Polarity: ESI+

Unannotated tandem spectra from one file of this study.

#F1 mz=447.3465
447.2737|0.821
447.3487|1.000

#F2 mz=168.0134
80.9449|0.172
98.9554|0.072
112.9710|0.048
116.9659|0.315
130.9816|1.000
142.9822|0.023
144.9972|0.704

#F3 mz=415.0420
57.0702|0.358
59.9905|0.488
75.0259|0.041
88.0215|0.499
93.0365|0.039
116.0528|1.000
128.1431|0.036
172.1154|0.268
229.9725|0.101
415.0421|0.074

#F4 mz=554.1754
68.9532|1.000
69.0358|0.785
73.0467|0.272
91.0572|0.584
194.1178|0.149
195.1044|0.070
223.0641|0.116
225.0433|0.382
285.0075|0.163
355.0674|0.069

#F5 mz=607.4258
55.9346|1.000
69.9109|0.299
72.9372|0.518
90.9476|0.611
113.9762|0.594
127.9919|0.526
131.9869|0.758
159.9814|0.321
188.0128|0.419
329.1767|0.262

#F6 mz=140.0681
54.9473|0.141
55.9456|0.265
57.9351|0.635
69.0196|0.241
70.9417|0.086
74.0965|0.315
111.9682|0.297
116.9719|1.000
117.9456|0.129
140.0682|0.260

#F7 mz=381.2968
113.0169|0.217
129.0480|1.000
132.9907|0.211
145.0426|0.364
194.1180|0.274
196.1689|0.184
272.1074|0.194
339.3440|0.217
381.2917|0.281
381.2968|0.940

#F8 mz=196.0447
80.9449|0.180
98.9553|0.075
116.9659|0.332
130.9816|1.000
144.9972|0.146
153.9973|0.065
156.9974|0.078
171.0127|0.271
172.9921|0.085
196.0444|0.138

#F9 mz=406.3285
52.3742|0.654
63.2772|0.824
63.4873|0.667
69.7134|0.638
71.7777|0.772
71.7839|0.962
164.8665|0.654
194.1172|1.000
195.1228|0.713

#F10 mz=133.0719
61.0397|0.071
70.9764|0.042
71.9287|0.039
79.8860|0.040
92.8993|1.000
105.0700|0.122
110.9109|0.038

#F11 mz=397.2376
66.0648|0.072
67.0540|0.086
113.9633|0.142
133.9664|0.069
192.2317|0.061
194.1158|0.123
195.0711|0.095
195.1226|0.162
397.2352|0.285
397.2412|1.000

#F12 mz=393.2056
57.0702|1.000
59.9903|0.131
64.0489|0.108
69.9417|0.714
116.0527|0.845
155.0107|0.111
172.1152|0.207
195.1049|0.112
195.1218|0.143
204.0871|0.107

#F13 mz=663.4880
55.9347|1.000
72.9372|0.424
90.9475|0.367
113.9761|0.480
127.9918|0.409
131.9868|0.496
142.0073|0.187
159.9819|0.247
188.0130|0.325
357.2079|0.279

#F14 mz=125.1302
55.9124|0.062
60.0745|0.030
61.0920|0.588
62.0889|1.000
69.9502|0.031
70.0863|0.304

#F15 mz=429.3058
152.0604|0.303
193.9299|0.229
194.0481|0.167
194.1162|0.186
194.9597|0.166
195.9118|0.272
196.0445|0.840
213.9223|0.164
214.1814|1.000
305.1837|0.150

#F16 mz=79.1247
60.0747|0.035
61.0920|0.080
62.0888|0.328
62.0983|1.000

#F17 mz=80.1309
58.0702|0.045
60.0747|0.104
61.0810|0.022
61.0920|0.135
62.0888|1.000
63.0922|0.166

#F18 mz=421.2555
69.9591|0.777
193.9299|0.280
194.1175|0.498
194.9591|0.449
195.1379|0.216
195.9118|0.608
196.0450|1.000
206.1311|0.543
213.9221|0.547
214.1821|0.195

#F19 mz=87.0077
52.2457|0.080
69.0698|0.406
69.5201|0.537
70.0652|1.000
70.9421|0.074

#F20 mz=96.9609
55.9346|1.000
56.9424|0.415
72.9370|0.188
90.9475|0.028

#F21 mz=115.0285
69.0103|0.039
70.0652|0.028
71.0259|0.982
97.0052|0.675
97.0180|0.090
115.0288|1.000

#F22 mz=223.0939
80.9448|0.487
98.9553|0.184
116.9658|0.856
139.9815|0.240
142.9816|0.227
156.9970|1.000
195.9112|0.221
197.0281|0.241
199.0438|0.281
213.9216|0.149

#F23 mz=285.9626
69.0083|0.241
70.0651|0.040
75.0231|0.073
129.0106|0.139
139.0059|0.573
174.9616|0.209
194.9410|1.000
195.9908|0.173
212.9514|0.043
214.0005|0.130

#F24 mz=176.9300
70.9578|0.061
73.0467|0.153
75.0260|0.058
91.0575|0.078
149.0231|0.077
149.0445|0.239
151.0238|0.404
166.9454|0.696
167.0550|0.708
169.0343|1.000

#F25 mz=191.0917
69.0586|0.075
70.9578|0.065
166.9454|1.000
167.0549|0.093
168.9252|0.043
169.0342|0.097
171.0260|0.067
173.9180|0.054
184.9559|0.659
186.9357|0.060

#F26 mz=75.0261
58.9949|0.012
60.0027|0.048
61.9820|0.055
62.9897|0.424
65.0054|0.011
75.0259|1.000

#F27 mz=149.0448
61.0106|0.201
65.0386|0.392
69.9454|0.176
73.0467|1.000
75.0260|0.827
80.9449|0.179
91.0572|0.764
93.0367|0.441
116.9659|0.215
121.0283|0.193

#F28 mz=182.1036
80.9449|0.546
96.9374|0.091
98.9554|0.155
105.0335|0.145
114.9479|0.092
116.9659|1.000
132.9583|0.138
139.9818|0.668
155.9746|0.128
156.9972|0.138

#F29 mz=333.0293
98.9837|0.268
142.0208|0.068
194.9406|1.000
195.0866|0.343
195.9900|0.147
246.9922|0.675
248.9725|0.720
250.9489|0.077
265.9379|0.357
269.9695|0.073

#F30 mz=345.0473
116.9660|0.273
142.9814|0.235
172.9742|0.252
184.9921|0.337
190.9845|1.000
192.9636|0.468
194.9397|0.419
214.9842|0.395
217.0001|0.438
259.0102|0.260

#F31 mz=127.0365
80.9449|0.545
98.9555|0.140
116.9659|1.000

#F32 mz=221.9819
70.0596|0.154
78.9493|0.167
114.9705|0.320
131.0677|0.190
149.0225|0.217
155.0019|0.469
194.9401|1.000
195.0866|0.525
195.9128|0.141
195.9934|0.196

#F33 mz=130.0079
60.9869|0.109
71.9295|0.703
72.9373|0.343
78.9972|0.312
89.9400|0.359
90.9476|0.098
97.0078|1.000
107.9506|0.397
120.0237|0.162
125.9611|0.292

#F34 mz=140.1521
69.9258|0.156
69.9564|0.396
80.9451|1.000
98.9555|0.078
102.9964|0.043
116.9659|0.945
134.1147|0.045

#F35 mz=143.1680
54.0406|0.097
57.9354|0.155
58.9427|0.060
69.9797|0.127
97.9311|0.034
105.0842|0.031
109.9579|0.027
116.9723|1.000
117.9802|0.159
121.9661|0.042

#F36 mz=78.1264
51.0235|0.066
51.5161|0.061
53.4932|0.054
55.5410|0.051
60.9867|0.068
61.9473|0.178
69.8572|0.342
69.8692|0.340
70.1904|0.290
78.1266|1.000

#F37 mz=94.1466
53.9396|0.083
59.9858|0.028
60.0749|0.257
61.0827|0.574
62.0890|1.000
67.0545|0.120
69.9519|0.044
77.1109|0.044

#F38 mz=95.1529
60.0749|0.255
62.0889|1.000
69.0104|0.193

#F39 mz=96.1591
55.9347|1.000
56.9425|0.157
60.0748|0.033
62.0889|0.151
63.0923|0.055
72.9371|0.085
78.9498|0.025
79.0417|0.049

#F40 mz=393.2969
62.9972|0.050
68.9772|1.000
85.9260|0.052
96.8844|0.050
150.1620|0.055
193.9293|0.060
194.1177|0.258
195.1044|0.104
195.1198|0.064
393.2958|0.575

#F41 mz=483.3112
121.9467|0.269
138.0468|0.265
154.8934|0.280
159.0095|1.000
193.9303|0.345
194.1174|0.425
195.1027|0.251
195.1220|0.444
196.1692|0.295

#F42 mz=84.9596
52.9086|0.025
56.9650|0.854
58.9610|1.000
68.9820|0.337
69.0794|0.379
69.9035|0.141
71.9519|0.042

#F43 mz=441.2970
57.0703|0.017
68.9923|0.248
68.9992|0.270
110.1058|0.017
194.1175|0.078
195.1033|0.021
196.0899|0.039
212.8694|0.017
315.1565|0.027
441.2977|1.000

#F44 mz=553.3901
63.8952|0.030
68.9614|0.521
68.9755|0.534
69.9553|0.175
83.9601|0.027
194.1162|0.135
195.1046|0.051
195.1229|0.064
196.0909|0.049
313.1808|1.000

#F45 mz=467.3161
57.0705|0.021
69.9708|0.110
155.0200|0.019
194.1169|0.051
195.1045|0.033
195.1224|0.062
196.0882|0.044
209.9807|0.018
447.6970|0.018
467.3188|1.000

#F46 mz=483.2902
52.0230|0.144
52.8960|0.143
53.0351|0.154
56.9495|0.159
70.0146|1.000
194.1168|0.157
195.1048|0.371
195.1208|0.473
196.0904|0.169
254.8554|0.154

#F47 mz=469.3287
52.9250|0.502
189.0166|0.551
194.1178|0.615
195.1239|0.713
264.2125|0.617
329.1735|1.000

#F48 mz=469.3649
53.9177|0.115
79.9042|0.122
171.0038|0.128
189.0160|0.490
194.1174|0.324
195.0713|0.348
195.1044|0.191
195.1216|0.119
196.0905|0.124
329.1710|1.000

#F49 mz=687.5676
89.0263|0.147
194.1160|0.223
301.2133|0.193
319.2222|1.000
540.0406|0.126
687.5657|0.211

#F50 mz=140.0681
54.9472|0.042
55.9457|0.169
57.9351|0.627
69.9676|0.143
74.0965|0.151
81.0697|0.049
111.9686|0.067
116.9719|1.000
118.9667|0.058
140.0676|0.056

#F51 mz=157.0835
57.0702|0.445
102.0914|1.000
157.0835|0.035

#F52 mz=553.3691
56.0257|0.187
69.9777|1.000
194.1171|0.483
195.1042|0.356
195.1208|0.832
215.1325|0.181
236.8293|0.193
308.3477|0.171
460.9647|0.183

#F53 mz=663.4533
57.0701|0.446
91.0542|0.120
95.0488|0.068
233.0353|0.057
251.0462|0.128
327.0771|0.785
383.1389|0.311
439.2025|0.476
495.2650|1.000
551.3289|0.151

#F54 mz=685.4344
69.9628|0.023
194.1172|0.020
195.1048|0.014
195.1227|0.019
685.4338|1.000

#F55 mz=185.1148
55.9347|0.088
69.9416|0.037
69.9553|0.047
72.9370|0.039
90.9479|0.038
116.9718|0.158
117.9795|0.158
118.9673|0.064
119.9753|0.068
185.1153|1.000

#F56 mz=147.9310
64.9275|0.025
65.0388|0.230
93.0335|0.027
106.9045|1.000
111.0441|0.031
121.0284|0.145
121.0396|0.081

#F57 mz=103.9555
62.9293|1.000
95.0493|0.036

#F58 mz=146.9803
64.9275|0.436
65.0388|0.022
105.0699|0.020
106.9045|1.000
123.9645|0.453

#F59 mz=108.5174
67.0543|0.148
67.9351|1.000
68.9611|0.194
69.9504|0.036
81.0700|0.022

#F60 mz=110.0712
56.6806|0.185
69.3529|0.260
70.3838|1.000
71.2383|0.405
71.4478|0.174
71.7451|0.249
76.1390|0.194
78.2681|0.168
82.5314|0.198

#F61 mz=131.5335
69.9268|0.036
69.9440|0.023
90.9032|1.000
108.9136|0.116

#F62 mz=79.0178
51.0433|0.028
56.9649|0.517
57.9351|0.031
60.9866|1.000
62.0982|0.049
66.6308|0.029
71.1856|0.050
76.5149|0.051
77.0127|0.199
77.0384|0.153

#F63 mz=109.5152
59.4822|0.128
67.9348|0.213
69.7009|1.000
71.5413|0.149
97.2119|0.191
98.6795|0.140

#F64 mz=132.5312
70.0327|1.000
91.9035|0.273
92.8994|0.941
105.0699|0.268

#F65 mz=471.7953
69.9194|0.495
69.9504|1.000
69.9598|0.424
73.0287|0.175
194.1169|0.345
194.1522|0.257
195.0697|0.151
195.1045|0.520
195.1215|0.764
196.0903|0.163

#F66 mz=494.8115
68.9716|0.775
68.9771|0.503
180.8889|0.528
208.8831|0.553
226.8926|0.853
285.8146|0.260
308.8088|0.401
318.7911|0.604
336.8018|1.000
381.7996|0.245

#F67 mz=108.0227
67.0545|0.052
67.9350|1.000
85.0070|0.021
93.0573|0.058

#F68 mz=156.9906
57.0702|0.440
102.0913|1.000

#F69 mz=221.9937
83.9511|0.106
94.9432|0.472
112.9534|0.450
130.9642|0.493
153.9803|1.000
154.9886|0.137
175.9614|0.593
194.1183|0.071
195.1221|0.161
198.9781|0.216

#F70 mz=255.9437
55.0944|0.055
63.1586|0.055
68.9581|1.000
90.9764|0.079
98.6922|0.051
126.3438|0.054
131.2246|0.049
195.0996|0.083

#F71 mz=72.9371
53.0389|0.027
55.0546|1.000
57.0700|0.040
63.9275|0.040
69.9023|0.023
69.9422|0.044
70.0318|0.062
71.0291|0.034
72.9371|0.240

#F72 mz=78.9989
53.0389|0.136
57.9351|1.000
59.9306|0.226
62.0984|0.282
63.9978|0.148
70.1121|0.131
71.2805|0.041
71.3755|0.085
74.9377|0.931
76.9328|0.198

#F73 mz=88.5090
55.9347|0.092
57.9350|0.032
71.9403|0.054
72.0445|0.028
72.9372|0.667
74.9976|0.224
77.9988|0.100
84.0029|0.050
86.0065|0.034
87.0040|1.000

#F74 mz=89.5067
55.9346|0.070
57.9350|0.329
59.9306|0.046
72.9371|0.537
74.9378|0.065
77.9986|0.140
84.9457|0.070
87.0039|1.000
88.0044|0.719

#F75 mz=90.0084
57.9351|0.487
59.9305|0.086
72.9373|0.044
74.9376|0.104
75.9454|0.029
78.9991|0.032
84.9456|0.085
87.0042|0.024
88.0042|1.000

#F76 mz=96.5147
55.0545|0.044
55.9347|1.000
55.9456|0.178
56.0498|0.039
56.9425|0.414
57.9351|0.469
68.9428|0.045
70.0911|0.053
72.9372|0.293
90.9477|0.107

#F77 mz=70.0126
56.9650|1.000
58.5048|0.148
67.5099|0.379

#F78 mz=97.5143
55.9345|0.025
56.9425|0.282
57.9351|1.000
58.0653|0.628
68.9575|0.043
69.9436|0.035
72.9372|0.093

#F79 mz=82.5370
55.0545|0.675
56.9650|0.083
62.0239|0.023
71.0290|1.000
80.0340|0.199

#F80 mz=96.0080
55.9347|1.000
62.0890|0.020
68.0132|0.036
78.9498|0.026
96.0080|0.097

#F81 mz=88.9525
60.9578|1.000
68.9521|0.169
75.9447|0.051
88.9525|0.898

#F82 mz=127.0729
69.9230|0.033
69.9480|0.026
69.9575|0.032
72.9371|0.021
80.9452|0.550
98.9557|0.137
116.9664|1.000

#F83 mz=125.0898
78.9496|0.231
80.0574|0.024
97.0614|0.240
97.0950|0.023
98.0679|1.000
107.0574|0.115
108.0633|0.221
114.9708|0.284
115.9704|0.363
125.0897|0.072

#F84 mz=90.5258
56.9649|0.572
60.9577|0.135
63.9245|0.061
65.0386|1.000
70.9772|0.059
72.9371|0.040
88.0040|0.043

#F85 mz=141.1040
56.9426|1.000
72.9373|0.514
80.9453|0.221
90.9479|0.193
94.0698|0.200
95.0762|0.366
96.0827|0.140
113.9639|0.867
116.9662|0.171
131.9746|0.337

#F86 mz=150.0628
80.9453|0.632
94.0733|0.315
95.0799|0.096
98.9558|0.169
116.9664|1.000
122.0682|0.477
123.0744|0.192
139.9824|0.282
144.9613|0.083
150.0634|0.098

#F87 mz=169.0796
80.9450|0.131
94.0729|0.108
98.0678|0.079
99.0741|0.733
108.0634|0.066
116.9659|0.321
122.0678|0.185
123.0740|0.090
127.0689|1.000
144.9609|0.067

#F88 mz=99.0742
57.9352|0.594
58.0656|0.123
58.9430|0.090
63.9427|0.088
80.9453|1.000
99.0744|0.516

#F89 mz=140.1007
57.9350|0.033
80.9449|1.000
93.0668|0.523
94.0731|0.849
95.0788|0.260
98.9553|0.239
116.9655|0.959
122.0674|0.137
130.9809|0.036
140.1005|0.225

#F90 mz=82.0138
55.0544|0.450
56.9650|0.231
71.0291|1.000
80.0342|0.247
82.0138|0.234

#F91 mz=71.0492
53.0389|0.030
55.0546|1.000
55.9347|0.146
57.0576|0.535
59.9304|0.079
71.0492|0.565

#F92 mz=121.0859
63.9424|0.042
69.9249|0.023
79.9487|0.050
80.9451|0.595
95.0490|0.024
98.9555|0.165
115.9698|0.085
116.9661|1.000

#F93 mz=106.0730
55.0514|0.046
56.0576|0.054
79.0508|0.152
80.0574|0.197
91.0542|0.034
96.0554|0.087
97.0615|0.638
98.0679|0.725
99.0741|0.148
106.0728|1.000

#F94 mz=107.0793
56.0578|0.011
60.9973|0.009
64.0879|0.009
69.0633|0.010
79.0542|0.093
80.0573|0.155
97.0614|0.191
98.0680|0.402
99.0740|0.144
107.0792|1.000

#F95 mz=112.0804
70.9419|0.059
71.9293|1.000
71.9401|0.260
80.0603|0.146
81.0666|0.192
82.0731|0.176
83.0795|0.100
84.0854|0.133
99.0739|0.055
109.0693|0.065

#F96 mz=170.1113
97.0949|0.026
105.0667|0.032
106.0729|0.121
107.0792|0.105
108.0855|0.021
124.1057|0.233
125.1120|1.000

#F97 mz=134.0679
97.0614|0.043
98.0677|0.053
106.0729|0.276
107.0572|0.036
107.0792|1.000
108.0634|0.056

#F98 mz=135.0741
79.0541|0.027
98.0676|0.069
107.0791|1.000
108.0629|0.053
108.0857|0.389
109.0105|0.056
109.0694|0.033

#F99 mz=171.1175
97.0949|0.022
105.0666|0.026
106.0729|0.104
107.0792|0.129
108.0856|0.068
124.1057|0.170
125.1119|1.000
126.1154|0.512
171.1174|0.024

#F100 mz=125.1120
95.0793|0.064
97.0615|0.070
97.0949|0.075
98.0679|0.064
105.0666|0.102
106.0729|0.444
107.0793|0.403
108.0635|0.063
108.0855|0.075
125.1119|1.000

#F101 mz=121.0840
63.9424|0.053
79.0541|0.178
79.9487|0.069
80.9449|0.898
93.0570|0.093
95.0489|0.046
98.9554|0.236
107.0726|0.233
115.9698|0.119
116.9659|1.000

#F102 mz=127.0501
55.0374|0.199
57.0530|0.187
82.0479|0.058
83.0319|0.197
85.0477|0.355
110.0429|0.290
111.0268|1.000

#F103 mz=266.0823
87.0288|0.196
94.0132|0.377
150.0350|0.912
194.1172|0.175
195.1210|1.000

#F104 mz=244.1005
55.9346|0.422
68.9678|0.464
69.9290|0.130
69.9399|0.146
194.1171|1.000
195.0865|0.122
195.1223|0.040
200.9904|0.098
203.8826|0.242
221.8918|0.097

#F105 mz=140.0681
64.8892|0.026
70.0061|0.169
74.0963|1.000
97.0621|0.025
114.0883|0.106
115.0421|0.027
126.0749|0.024
128.0028|0.037
140.0676|0.784

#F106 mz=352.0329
114.9742|0.103
135.8260|0.106
194.1166|1.000
195.0863|0.131
195.1218|0.552
195.9120|0.189
226.0013|0.214

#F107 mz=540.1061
194.1175|1.000
195.0871|0.149
195.1230|0.556
361.2338|0.083
368.4487|0.081

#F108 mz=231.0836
55.0546|0.025
72.8793|0.021
194.1173|1.000
195.0870|0.109
195.9117|0.022
196.0448|0.145
196.1331|0.312
231.0835|0.684

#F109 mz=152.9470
61.9930|0.133
70.0430|1.000
70.9022|0.139
122.9867|0.155

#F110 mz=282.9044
69.9026|0.460
84.9595|0.123
90.9763|0.229
158.9631|0.141
195.0986|0.076
226.9509|1.000
232.9281|0.082
242.9240|0.096
245.1115|0.066
250.9378|0.086

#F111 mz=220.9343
90.9765|1.000

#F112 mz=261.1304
80.9450|0.015
116.9664|0.016
192.9971|0.041
194.1174|0.422
195.0126|0.018
195.0875|0.051
195.1229|0.059
195.9119|0.052
196.0447|0.110
261.1305|1.000

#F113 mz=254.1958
80.9450|0.063
89.0597|0.037
98.9841|0.547
118.9630|0.067
194.1174|1.000
195.0873|0.297
195.9118|0.140
195.9952|0.069
196.0445|0.231
213.9223|0.042

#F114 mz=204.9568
70.8365|0.798
90.9762|0.365
146.8442|0.203
148.5085|0.213
188.4877|0.204
195.0983|1.000

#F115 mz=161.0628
69.9601|0.187
75.0259|0.758
78.9495|0.245
79.9486|0.286
93.0363|1.000
96.9599|0.188
114.9706|0.732
133.0643|0.180
137.9864|0.268
138.9858|0.276

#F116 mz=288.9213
90.9765|1.000
220.9338|0.048

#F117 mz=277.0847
124.1119|0.064
194.1181|1.000
195.9133|0.116
195.9973|0.038
196.0453|0.204
196.0965|0.034
213.9227|0.027
224.8997|0.087
254.9112|0.143
272.9228|0.058

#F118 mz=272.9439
69.7827|0.119
90.9765|1.000
195.0994|0.034
